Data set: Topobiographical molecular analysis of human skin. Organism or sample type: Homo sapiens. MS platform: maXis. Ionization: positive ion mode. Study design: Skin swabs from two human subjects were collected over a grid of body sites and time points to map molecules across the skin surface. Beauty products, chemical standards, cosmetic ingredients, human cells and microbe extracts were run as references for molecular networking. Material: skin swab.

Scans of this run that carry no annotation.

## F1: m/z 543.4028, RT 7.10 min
(102.067;48),
(175.133;41),
(177.112;112),
(276.156;32),
(278.822;34),
(284.236;32),
(285.276;33),
(355.284;39),
(436.773;55),
(437.771;33),
(439.255;42),
(487.324;38),
(492.859;36),
(494.850;66),
(523.277;49),
(525.375;32),
(527.323;32),
(530.281;36),
(534.833;41),
(534.884;328),
(535.386;246),
(535.889;100),
(536.385;40),
(537.362;78),
(537.861;49),
(538.367;40),
(541.361;33),
(543.395;999)

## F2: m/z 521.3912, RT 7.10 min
(124.086;88),
(133.084;113),
(135.113;75),
(171.064;75),
(177.113;97),
(179.124;72),
(221.130;72),
(243.149;72),
(277.241;78),
(339.692;78),
(414.756;147),
(417.242;78),
(431.897;75),
(440.834;72),
(469.336;75),
(470.846;135),
(475.821;75),
(490.850;75),
(512.872;667),
(513.374;539),
(513.872;204),
(514.385;163),
(515.349;335),
(515.843;276),
(515.917;78),
(516.336;172),
(518.857;81),
(521.384;999)

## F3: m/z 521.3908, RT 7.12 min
(102.070;32),
(111.076;32),
(133.085;63),
(141.113;30),
(146.094;33),
(173.072;27),
(177.115;54),
(221.136;31),
(231.121;28),
(244.164;34),
(327.761;27),
(371.786;31),
(377.207;39),
(393.824;50),
(415.272;38),
(417.232;98),
(470.254;31),
(470.849;41),
(473.315;30),
(475.312;28),
(512.872;397),
(513.373;279),
(513.878;89),
(515.350;189),
(515.854;50),
(515.971;31),
(518.897;32),
(521.384;999)

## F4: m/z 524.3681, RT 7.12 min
(107.084;240),
(133.085;240),
(177.111;108),
(197.088;118),
(203.169;108),
(233.068;196),
(243.149;108),
(276.159;113),
(286.207;127),
(304.970;132),
(317.704;118),
(333.189;162),
(377.215;137),
(414.756;113),
(417.239;220),
(475.303;162),
(502.739;137),
(512.871;309),
(513.369;358),
(513.870;367),
(514.414;122),
(515.346;186),
(515.846;230),
(521.385;754),
(521.884;999),
(522.216;152),
(522.256;127),
(522.386;176)

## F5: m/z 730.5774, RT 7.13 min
(115.108;105),
(117.092;105),
(133.087;196),
(161.105;96),
(173.156;176),
(174.154;113),
(231.195;276),
(250.993;113),
(265.173;109),
(284.265;125),
(311.290;263),
(312.299;134),
(320.186;125),
(332.261;100),
(380.749;109),
(389.288;96),
(435.287;96),
(441.243;100),
(541.941;159),
(616.346;130),
(634.834;117),
(635.857;96),
(660.373;96),
(713.542;201),
(714.539;180),
(721.438;96),
(728.464;105),
(730.569;999)

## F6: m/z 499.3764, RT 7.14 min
(133.084;95),
(177.109;47),
(195.125;33),
(237.178;31),
(269.247;65),
(275.172;36),
(285.275;54),
(286.210;43),
(327.754;33),
(333.189;43),
(341.240;38),
(377.209;38),
(392.751;90),
(393.244;42),
(394.246;47),
(415.811;55),
(421.188;38),
(439.199;64),
(482.341;58),
(490.856;533),
(491.358;347),
(491.556;35),
(491.859;159),
(493.334;181),
(493.845;117),
(496.987;35),
(497.360;74),
(499.370;999)

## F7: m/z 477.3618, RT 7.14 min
(89.058;59),
(102.065;103),
(133.084;80),
(139.149;55),
(171.110;69),
(178.983;59),
(198.231;55),
(244.152;55),
(265.165;109),
(283.737;61),
(333.180;72),
(370.731;107),
(373.199;72),
(374.271;84),
(419.219;59),
(457.171;63),
(457.357;61),
(460.315;101),
(460.829;57),
(468.844;999),
(469.347;429),
(469.849;181),
(470.346;65),
(471.319;469),
(471.822;198),
(472.329;67),
(474.296;55),
(477.356;662)

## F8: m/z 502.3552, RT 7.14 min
(133.086;229),
(197.230;89),
(221.130;96),
(241.135;92),
(244.155;103),
(254.146;96),
(265.166;79),
(283.262;89),
(311.293;113),
(327.768;96),
(393.241;79),
(395.227;127),
(417.320;89),
(421.191;92),
(465.344;106),
(490.856;452),
(491.357;630),
(491.860;137),
(492.356;123),
(493.329;257),
(493.836;215),
(494.345;127),
(498.997;96),
(499.370;999),
(499.876;619),
(500.324;110),
(500.371;154),
(502.348;551)

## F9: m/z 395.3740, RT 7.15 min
(97.099;262),
(107.082;282),
(117.069;227),
(119.087;179),
(129.067;152),
(130.079;152),
(131.085;296),
(134.112;165),
(139.147;172),
(145.101;999),
(147.116;386),
(157.103;152),
(158.104;214),
(159.118;551),
(160.123;220),
(173.131;338),
(185.134;152),
(199.146;310),
(201.161;214),
(202.175;179),
(213.164;338),
(216.183;152),
(233.220;165),
(241.194;214),
(247.242;152),
(275.274;255),
(308.142;214),
(354.376;172)

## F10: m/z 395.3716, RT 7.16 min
(105.069;63),
(115.055;52),
(123.116;68),
(131.087;97),
(135.118;73),
(143.078;68),
(145.099;127),
(147.117;105),
(157.103;52),
(159.114;102),
(161.134;95),
(163.152;41),
(175.151;52),
(187.155;55),
(195.121;41),
(199.145;172),
(201.156;70),
(202.167;41),
(213.159;43),
(215.184;66),
(233.233;46),
(241.192;89),
(247.237;59),
(253.187;45),
(275.272;45),
(276.279;46),
(290.295;45),
(395.367;999)

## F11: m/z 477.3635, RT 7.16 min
(111.072;49),
(124.077;53),
(133.086;118),
(146.094;53),
(243.155;51),
(244.158;51),
(265.165;49),
(285.273;55),
(305.737;53),
(329.177;47),
(329.308;69),
(352.246;47),
(362.218;126),
(370.729;79),
(371.236;73),
(373.209;77),
(403.346;47),
(408.240;51),
(451.358;71),
(460.335;63),
(468.843;748),
(469.346;444),
(469.843;226),
(470.347;118),
(471.323;304),
(471.824;214),
(472.325;79),
(477.358;999)

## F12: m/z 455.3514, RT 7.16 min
(102.068;86),
(133.083;97),
(144.078;47),
(177.108;105),
(243.151;69),
(255.177;47),
(259.169;49),
(276.164;51),
(325.281;67),
(326.287;49),
(340.206;133),
(340.713;75),
(348.722;82),
(350.282;47),
(351.199;229),
(421.244;82),
(438.250;45),
(438.317;71),
(438.816;47),
(446.831;999),
(447.332;437),
(447.828;84),
(448.767;58),
(449.309;600),
(449.812;232),
(449.916;51),
(450.313;96),
(455.345;470)

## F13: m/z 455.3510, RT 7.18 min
(117.090;81),
(133.086;168),
(177.112;63),
(188.108;61),
(221.136;51),
(241.256;76),
(287.170;55),
(340.201;66),
(340.716;56),
(348.722;131),
(351.198;161),
(399.320;53),
(400.333;51),
(417.329;50),
(418.334;56),
(421.336;50),
(436.362;68),
(438.313;75),
(446.832;999),
(447.333;500),
(447.834;174),
(448.330;71),
(449.308;573),
(449.812;325),
(450.305;53),
(452.354;50),
(453.300;60),
(453.378;63)

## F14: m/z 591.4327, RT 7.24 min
(91.052;84),
(124.122;88),
(133.083;155),
(137.063;91),
(142.076;88),
(199.097;84),
(211.146;88),
(228.151;88),
(252.125;102),
(267.265;186),
(283.267;98),
(292.072;98),
(304.266;109),
(311.293;390),
(357.850;88),
(365.127;116),
(411.362;999),
(412.364;454),
(413.351;116),
(429.371;218),
(450.749;91),
(467.275;88),
(569.303;113),
(583.691;91),
(589.348;155),
(589.432;141),
(589.847;215),
(591.425;155)

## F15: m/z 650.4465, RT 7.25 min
(109.099;32),
(111.042;47),
(124.079;42),
(133.085;76),
(283.262;965),
(284.266;143),
(311.294;170),
(312.295;39),
(337.102;51),
(523.280;39),
(569.316;55),
(641.739;87),
(641.928;60),
(642.069;80),
(642.417;45),
(642.763;33),
(643.430;40),
(643.719;63),
(644.053;39),
(644.397;40),
(644.898;33),
(647.417;93),
(647.751;80),
(647.852;37),
(648.082;130),
(648.407;56),
(648.443;37),
(650.440;999)

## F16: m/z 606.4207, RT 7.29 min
(111.045;22),
(131.071;20),
(133.084;50),
(177.112;34),
(221.134;25),
(265.164;23),
(267.265;24),
(283.262;999),
(284.264;195),
(285.264;19),
(311.293;54),
(312.298;25),
(393.205;26),
(437.243;25),
(597.899;131),
(598.049;37),
(598.400;98),
(598.907;28),
(599.371;28),
(600.379;69),
(600.879;51),
(601.395;19),
(603.396;28),
(603.724;42),
(604.059;35),
(606.413;923)

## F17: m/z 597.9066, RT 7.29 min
(99.044;82),
(102.068;61),
(103.038;73),
(133.087;109),
(146.099;61),
(155.093;88),
(221.141;67),
(223.124;54),
(265.180;59),
(283.261;999),
(284.264;392),
(296.292;67),
(305.150;57),
(311.293;463),
(312.293;111),
(333.730;77),
(455.227;59),
(481.273;59),
(492.302;63),
(565.958;57),
(574.042;57),
(584.906;61),
(594.861;115),
(595.367;121),
(595.874;138),
(596.061;98),
(596.383;98),
(597.900;662)

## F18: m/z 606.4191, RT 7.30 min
(129.052;26),
(133.085;138),
(144.076;29),
(268.270;28),
(283.261;766),
(284.265;195),
(285.264;27),
(300.201;28),
(311.293;106),
(312.296;34),
(349.173;26),
(375.198;26),
(592.296;29),
(597.713;32),
(597.896;94),
(598.045;45),
(598.397;81),
(598.903;40),
(599.367;38),
(599.403;28),
(599.909;36),
(600.378;39),
(600.879;53),
(603.389;43),
(603.726;77),
(604.056;38),
(604.399;45),
(606.414;999)

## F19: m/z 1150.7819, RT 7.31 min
(109.065;19),
(111.047;30),
(133.085;75),
(155.069;18),
(177.109;27),
(227.128;20),
(281.248;33),
(283.262;999),
(284.266;329),
(285.269;37),
(311.294;30),
(325.132;19),
(347.312;18),
(404.261;19),
(461.700;18),
(471.229;33),
(487.208;19),
(598.351;19),
(734.510;21),
(786.864;24),
(829.041;21),
(891.455;23),
(943.065;31),
(962.143;19),
(1030.619;23),
(1055.552;22),
(1133.737;26),
(1150.766;693)

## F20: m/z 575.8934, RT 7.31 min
(111.043;63),
(133.083;69),
(134.096;40),
(147.069;47),
(177.112;89),
(283.263;999),
(284.263;202),
(285.270;46),
(311.291;124),
(312.293;97),
(384.190;41),
(525.293;43),
(531.862;41),
(560.994;43),
(564.839;51),
(568.375;41),
(568.687;80),
(569.317;47),
(572.855;133),
(573.351;87),
(573.364;70),
(573.383;83),
(573.855;57),
(574.370;92),
(575.886;504)

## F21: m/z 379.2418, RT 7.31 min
(105.032;47),
(107.071;14),
(108.048;13),
(116.068;14),
(119.066;13),
(128.048;16),
(130.038;14),
(157.030;15),
(176.061;34),
(177.067;59),
(178.074;60),
(182.097;14),
(202.064;22),
(203.071;186),
(204.079;277),
(205.078;64),
(206.095;39),
(222.208;13),
(232.074;275),
(233.078;67),
(250.086;999),
(251.087;191),
(252.092;29),
(268.096;21),
(283.164;16),
(362.209;14),
(370.212;15),
(377.118;15)

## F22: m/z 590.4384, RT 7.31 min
(133.086;107),
(155.069;66),
(177.113;104),
(186.090;46),
(221.138;103),
(227.126;81),
(245.136;51),
(254.142;69),
(261.129;51),
(265.163;47),
(283.173;63),
(283.261;999),
(284.267;331),
(285.264;72),
(311.294;222),
(312.295;58),
(327.176;46),
(371.238;66),
(393.200;49),
(399.237;75),
(570.480;63),
(579.356;135),
(586.488;46),
(586.874;126),
(587.375;144),
(587.888;95),
(588.382;61),
(590.432;834)

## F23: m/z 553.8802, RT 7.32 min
(111.040;54),
(125.060;29),
(133.084;51),
(151.091;30),
(157.083;25),
(175.099;30),
(203.166;26),
(208.152;25),
(282.867;25),
(283.262;999),
(284.265;247),
(311.292;65),
(327.292;26),
(338.198;50),
(343.200;25),
(371.221;36),
(382.236;26),
(415.274;26),
(426.246;39),
(515.939;27),
(522.855;26),
(542.317;35),
(545.362;57),
(549.130;36),
(550.839;53),
(551.335;87),
(551.843;63),
(553.873;398)

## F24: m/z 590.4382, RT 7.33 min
(125.091;74),
(133.084;140),
(177.111;170),
(199.125;200),
(221.140;99),
(227.125;99),
(243.126;104),
(274.139;120),
(283.262;999),
(284.265;339),
(296.157;82),
(311.293;323),
(312.297;148),
(371.228;104),
(382.236;77),
(415.227;101),
(415.254;90),
(437.234;88),
(481.262;82),
(525.286;101),
(547.331;93),
(578.859;85),
(579.867;101),
(580.386;112),
(586.849;104),
(587.379;164),
(588.379;148),
(588.893;101)

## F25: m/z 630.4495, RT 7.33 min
(133.086;130),
(153.127;78),
(281.244;80),
(283.262;902),
(284.265;94),
(311.293;999),
(312.297;221),
(313.306;87),
(331.179;73),
(377.213;85),
(415.260;75),
(481.267;75),
(525.283;101),
(619.739;108),
(620.415;75),
(621.922;90),
(623.434;106),
(624.415;75),
(625.408;184),
(627.074;137),
(627.398;205),
(627.739;144),
(628.383;73),
(628.427;174),
(628.500;457),
(628.745;94),
(628.932;165),
(630.440;584)

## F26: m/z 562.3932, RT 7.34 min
(133.084;61),
(155.081;24),
(232.081;25),
(281.242;25),
(283.262;971),
(284.264;183),
(285.271;41),
(311.294;62),
(328.766;24),
(435.307;22),
(437.234;25),
(481.250;30),
(531.683;32),
(544.337;22),
(553.875;284),
(554.370;166),
(554.880;65),
(555.387;23),
(555.886;38),
(556.349;145),
(556.851;67),
(557.350;24),
(559.290;26),
(559.362;29),
(559.415;33),
(562.386;999)

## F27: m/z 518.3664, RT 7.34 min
(99.044;23),
(111.043;18),
(133.084;33),
(155.072;25),
(173.078;27),
(177.091;23),
(177.112;32),
(220.108;17),
(239.237;33),
(259.111;20),
(283.262;999),
(284.266;190),
(285.267;42),
(305.164;18),
(349.185;35),
(365.157;19),
(393.207;20),
(436.219;24),
(509.848;341),
(510.349;210),
(510.846;150),
(511.353;27),
(511.856;35),
(512.324;195),
(512.827;161),
(515.263;31),
(516.274;19),
(518.359;473)

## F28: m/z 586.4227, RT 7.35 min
(133.086;89),
(134.087;29),
(177.110;36),
(239.149;25),
(283.173;36),
(283.263;944),
(284.264;220),
(285.266;49),
(311.292;141),
(312.296;27),
(351.206;24),
(427.269;25),
(577.899;110),
(578.404;166),
(578.893;67),
(579.405;24),
(580.379;71),
(580.877;36),
(581.381;25),
(582.043;40),
(583.044;33),
(583.367;46),
(583.711;30),
(584.398;98),
(584.476;137),
(584.906;26),
(586.415;999)

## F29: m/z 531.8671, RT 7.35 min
(125.062;34),
(133.088;73),
(162.063;37),
(199.089;47),
(241.129;37),
(251.049;45),
(268.270;52),
(283.261;999),
(284.266;239),
(285.271;55),
(311.292;55),
(312.291;57),
(390.786;59),
(415.762;34),
(434.810;65),
(445.760;35),
(452.395;40),
(462.273;35),
(510.346;37),
(520.803;35),
(523.331;40),
(524.346;37),
(528.725;35),
(528.817;79),
(529.214;61),
(529.324;57),
(529.804;45),
(531.859;454)

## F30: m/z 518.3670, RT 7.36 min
(95.085;21),
(99.042;17),
(111.044;14),
(133.085;41),
(155.067;18),
(177.109;17),
(189.041;13),
(195.119;20),
(283.262;999),
(284.266;191),
(285.268;20),
(296.153;13),
(318.162;13),
(318.674;19),
(347.162;12),
(412.788;13),
(415.256;12),
(436.401;14),
(509.846;364),
(510.348;188),
(510.850;73),
(511.352;13),
(512.325;213),
(512.825;116),
(513.329;31),
(515.261;41),
(516.261;14),
(518.361;496)

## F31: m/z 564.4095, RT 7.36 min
(95.081;20),
(133.084;62),
(177.110;29),
(221.133;24),
(254.138;20),
(283.262;999),
(284.265;198),
(285.274;18),
(311.289;29),
(317.698;17),
(333.185;25),
(375.194;21),
(377.210;16),
(421.245;16),
(554.382;21),
(555.890;295),
(556.388;156),
(556.891;76),
(557.384;18),
(558.370;82),
(558.867;45),
(559.373;16),
(561.346;25),
(561.384;21),
(562.035;16),
(562.386;57),
(562.884;21),
(564.402;889)

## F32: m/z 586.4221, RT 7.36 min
(124.077;71),
(133.085;96),
(221.134;62),
(239.149;47),
(283.262;999),
(284.265;334),
(285.264;60),
(311.292;480),
(312.291;85),
(313.303;40),
(333.182;48),
(459.290;52),
(481.261;42),
(523.313;40),
(555.288;41),
(577.896;221),
(578.398;63),
(578.914;82),
(580.375;73),
(580.882;75),
(581.387;81),
(582.687;59),
(583.039;73),
(583.372;73),
(584.405;69),
(584.478;69),
(584.897;84),
(586.413;804)

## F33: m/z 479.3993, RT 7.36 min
(95.084;55),
(99.043;67),
(111.043;47),
(117.097;47),
(131.069;67),
(133.083;306),
(134.086;69),
(155.069;49),
(177.112;127),
(199.094;67),
(219.118;69),
(221.143;162),
(233.178;51),
(235.079;47),
(235.992;45),
(239.152;49),
(239.242;67),
(243.125;75),
(283.172;151),
(283.261;999),
(284.263;153),
(285.270;78),
(329.302;106),
(372.223;75),
(435.373;144),
(455.247;73),
(476.770;47),
(479.394;158)

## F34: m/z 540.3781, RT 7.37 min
(133.084;94),
(177.110;49),
(239.231;38),
(265.166;48),
(283.261;999),
(284.265;230),
(285.269;39),
(311.292;117),
(316.171;34),
(348.124;38),
(349.185;35),
(370.794;38),
(413.320;65),
(457.354;41),
(498.291;57),
(509.843;52),
(510.395;34),
(526.241;35),
(529.585;35),
(531.858;174),
(532.361;82),
(532.866;44),
(533.874;230),
(534.374;158),
(534.841;48),
(534.879;54),
(537.682;37),
(540.374;316)

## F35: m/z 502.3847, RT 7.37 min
(99.043;52),
(123.065;44),
(129.051;53),
(131.071;64),
(133.085;41),
(155.068;90),
(166.091;41),
(177.109;84),
(197.112;82),
(217.106;59),
(222.125;39),
(239.240;73),
(245.140;39),
(246.128;39),
(261.137;49),
(283.262;999),
(284.266;387),
(285.275;55),
(287.147;58),
(305.151;52),
(349.177;38),
(349.720;38),
(371.186;38),
(437.232;41),
(481.268;44),
(490.810;68),
(498.784;52),
(502.379;595)

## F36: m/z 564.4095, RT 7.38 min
(133.085;87),
(177.113;25),
(233.175;18),
(239.235;18),
(283.262;700),
(284.264;147),
(285.271;16),
(311.291;12),
(312.296;12),
(333.182;12),
(377.223;19),
(411.138;12),
(415.334;18),
(437.237;14),
(547.881;20),
(555.889;169),
(556.391;211),
(556.897;33),
(557.224;12),
(557.364;15),
(557.395;12),
(558.369;46),
(558.871;75),
(562.384;14),
(562.878;12),
(564.403;999)

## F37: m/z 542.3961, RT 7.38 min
(109.100;12),
(133.085;38),
(134.089;12),
(177.111;22),
(179.177;13),
(239.241;16),
(243.149;16),
(252.166;13),
(283.262;999),
(284.265;204),
(311.291;12),
(353.217;15),
(377.213;14),
(421.255;13),
(462.260;14),
(463.287;13),
(531.859;17),
(533.876;244),
(534.377;159),
(534.878;50),
(535.396;20),
(536.353;89),
(536.856;82),
(537.356;21),
(540.377;23),
(540.443;22),
(540.874;17),
(542.389;532)

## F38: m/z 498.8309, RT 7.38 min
(99.042;26),
(133.086;54),
(239.231;25),
(283.261;999),
(284.265;254),
(285.271;45),
(296.169;23),
(331.173;23),
(368.720;27),
(371.244;30),
(391.197;31),
(393.260;31),
(471.280;26),
(479.391;106),
(480.402;40),
(481.403;23),
(487.832;218),
(488.332;170),
(488.835;50),
(489.335;23),
(490.310;330),
(490.817;144),
(491.313;56),
(491.824;24),
(496.348;135),
(496.422;220),
(496.852;148),
(498.826;428)

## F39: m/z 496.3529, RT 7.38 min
(100.053;35),
(125.131;31),
(133.087;59),
(177.113;47),
(194.077;33),
(283.262;999),
(284.265;203),
(285.269;37),
(316.702;34),
(327.284;33),
(368.771;51),
(411.303;34),
(413.325;407),
(414.326;195),
(479.391;239),
(480.393;30),
(481.388;45),
(487.833;392),
(488.333;180),
(488.834;131),
(490.310;330),
(490.810;369),
(491.314;43),
(493.279;37)

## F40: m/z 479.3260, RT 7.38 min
(111.043;34),
(133.085;75),
(134.093;45),
(239.238;89),
(241.138;72),
(259.147;35),
(263.144;52),
(283.172;46),
(283.209;34),
(283.262;999),
(284.264;340),
(285.165;34),
(285.268;41),
(295.224;35),
(338.747;35),
(347.165;39),
(360.704;44),
(371.230;39),
(383.274;35),
(454.263;37),
(468.298;235),
(468.801;189),
(469.307;42),
(476.287;61),
(476.413;35),
(476.814;224),
(477.309;121),
(477.815;76)

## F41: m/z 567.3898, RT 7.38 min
(123.043;39),
(125.085;36),
(133.085;94),
(180.120;38),
(202.127;36),
(218.104;38),
(283.261;999),
(284.265;329),
(298.186;49),
(309.192;41),
(311.294;242),
(312.295;43),
(332.185;38),
(333.201;36),
(377.217;43),
(431.269;41),
(437.254;36),
(547.882;35),
(555.889;171),
(556.389;161),
(556.876;45),
(558.370;188),
(558.869;36),
(563.398;38),
(564.400;329),
(564.906;661),
(565.401;268),
(567.382;509)

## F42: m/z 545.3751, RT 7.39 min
(124.080;14),
(133.085;35),
(177.111;22),
(221.135;22),
(221.224;11),
(222.140;13),
(239.151;11),
(281.245;12),
(283.262;999),
(284.265;242),
(285.269;31),
(311.296;17),
(333.188;12),
(377.213;16),
(385.215;11),
(485.308;17),
(533.875;92),
(534.377;118),
(534.878;63),
(535.379;15),
(536.353;93),
(536.856;51),
(537.353;18),
(542.390;260),
(542.891;231),
(543.391;118),
(545.370;359)

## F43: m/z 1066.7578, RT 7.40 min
(133.089;25),
(219.030;25),
(283.127;26),
(283.263;999),
(284.264;206),
(285.273;39),
(422.360;24),
(473.475;37),
(510.255;28),
(645.877;27),
(689.931;31),
(705.438;31),
(761.771;28),
(804.829;29),
(832.518;26),
(866.382;26),
(899.016;26),
(907.539;25),
(935.590;45),
(936.617;29),
(983.649;25),
(1001.658;28),
(1026.488;25),
(1049.718;32),
(1062.707;33),
(1063.724;45),
(1064.697;27),
(1066.743;580)

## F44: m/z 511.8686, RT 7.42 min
(95.049;36),
(109.097;34),
(125.143;37),
(133.083;56),
(151.096;38),
(161.042;33),
(199.139;41),
(243.161;46),
(254.145;41),
(265.169;34),
(283.262;999),
(284.264;315),
(285.268;84),
(307.186;34),
(327.200;33),
(327.747;40),
(340.256;36),
(348.769;33),
(392.783;36),
(397.266;34),
(398.269;51),
(417.365;37),
(500.321;51),
(508.821;80),
(509.300;46),
(509.831;83),
(510.295;61),
(511.863;155)

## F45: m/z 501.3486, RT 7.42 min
(109.099;23),
(133.085;48),
(137.128;13),
(177.112;14),
(221.139;21),
(232.128;15),
(239.235;21),
(243.158;15),
(276.161;13),
(283.262;999),
(283.320;15),
(284.265;212),
(285.268;20),
(351.244;16),
(373.212;16),
(377.213;25),
(392.787;14),
(489.850;167),
(490.352;128),
(490.853;50),
(491.352;16),
(492.327;200),
(492.829;114),
(493.331;36),
(498.362;203),
(498.864;142),
(499.364;53),
(501.341;244)

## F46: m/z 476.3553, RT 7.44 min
(95.085;22),
(177.110;23),
(209.086;15),
(210.114;22),
(239.234;39),
(254.141;29),
(265.155;19),
(276.153;22),
(283.262;999),
(284.265;166),
(285.271;38),
(309.189;18),
(309.249;16),
(333.185;16),
(415.342;18),
(441.321;15),
(459.323;22),
(467.836;204),
(468.338;163),
(468.837;24),
(469.336;22),
(470.313;206),
(470.816;141),
(471.325;29),
(476.348;166)

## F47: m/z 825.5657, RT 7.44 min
(133.080;78),
(155.068;166),
(171.077;53),
(175.136;64),
(177.111;74),
(233.175;51),
(247.199;53),
(270.208;51),
(283.177;58),
(283.263;999),
(284.264;162),
(285.271;70),
(311.292;565),
(312.298;171),
(349.185;62),
(375.206;58),
(438.229;76),
(601.263;55),
(788.483;84),
(811.025;55),
(819.042;323),
(819.542;171),
(820.051;62),
(821.508;136),
(822.011;125),
(823.001;62),
(823.580;60),
(825.559;255)

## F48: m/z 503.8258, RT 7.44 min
(133.084;71),
(160.055;41),
(219.123;38),
(227.140;39),
(267.271;54),
(282.826;36),
(283.261;999),
(284.264;145),
(293.142;39),
(311.292;48),
(347.190;38),
(377.205;51),
(395.269;43),
(427.262;48),
(429.314;36),
(455.340;39),
(492.328;286),
(492.829;343),
(493.329;92),
(493.831;57),
(497.874;69),
(498.850;38),
(500.539;38),
(500.839;429),
(501.255;49),
(501.338;452),
(501.843;161),
(503.821;348)

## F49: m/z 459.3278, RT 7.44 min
(97.063;21),
(109.100;32),
(124.079;18),
(133.086;80),
(175.142;20),
(177.110;70),
(187.092;20),
(199.127;28),
(210.113;21),
(221.139;74),
(244.148;19),
(265.167;35),
(283.262;999),
(284.265;183),
(285.239;21),
(285.269;21),
(287.183;19),
(307.158;19),
(341.207;25),
(349.267;22),
(353.218;21),
(397.239;28),
(448.297;32),
(449.307;24),
(456.285;32),
(456.787;37),
(457.347;172),
(457.814;37)

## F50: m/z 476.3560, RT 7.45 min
(95.083;48),
(133.084;38),
(166.092;24),
(174.073;22),
(196.086;42),
(232.128;44),
(239.236;67),
(240.244;27),
(254.137;40),
(283.181;23),
(283.261;999),
(284.264;170),
(285.263;75),
(287.179;22),
(359.194;25),
(385.224;37),
(423.803;25),
(467.837;301),
(468.342;135),
(468.840;96),
(470.314;340),
(470.815;146),
(471.250;24),
(471.320;53),
(471.814;27),
(473.311;24),
(476.351;210)

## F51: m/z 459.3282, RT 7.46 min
(121.103;24),
(133.085;80),
(155.094;50),
(177.113;75),
(196.093;24),
(200.125;24),
(239.237;39),
(243.152;28),
(282.221;26),
(283.261;999),
(284.265;205),
(285.267;64),
(287.176;28),
(309.180;31),
(320.182;26),
(329.177;26),
(361.330;30),
(397.234;44),
(423.306;37),
(434.213;29),
(448.301;191),
(448.797;171),
(449.305;39),
(449.799;65),
(456.287;52),
(456.811;66),
(457.349;212),
(457.820;77)
